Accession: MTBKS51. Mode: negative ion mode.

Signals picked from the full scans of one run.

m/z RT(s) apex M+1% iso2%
183.850 948 1.4e1 - -
485.277 949 3.9e1 - -
713.169 949 3.3e1 - -
613.387 949 3.3e1 - -
357.148 949 2.6e1 - -
184.860 950 2.2e1 - -
356.153 950 1.8e1 - -
725.502 950 5.4e0 - -
174.864 950 2.3e1 - -
486.291 950 1.4e1 - -
395.245 950 1.0e1 - -
222.832 951 1.4e1 - -
176.860 951 1.1e1 - -
343.717 951 7.1e0 - -
293.175 951 4.5e1 - -
409.274 951 2.8e1 - -
208.823 951 1.4e1 - -
118.928 952 2.3e1 - -
308.748 952 2.1e1 - -
372.705 952 7.1e0 - -
299.775 953 1.4e1 - -
306.746 954 1.3e1 - -
153.867 954 8.1e0 - -
160.839 954 1.8e1 - -
310.744 954 1.4e1 - -
120.897 954 8.1e0 - -
585.362 954 7.0e0 - -
141.924 955 8.1e0 - -
481.325 955 2.2e1 - -
102.951 955 1.4e1 - -
118.923 957 1.8e1 - -
123.901 957 5.7e0 - -
222.838 957 1.4e1 - -
299.247 957 1.1e1 - -
306.745 958 1.4e1 - -
127.931 958 1.1e1 - -
144.924 958 2.7e1 - -
160.845 958 2.2e1 - -
202.855 958 1.1e1 - -
325.184 959 4.7e1 - -
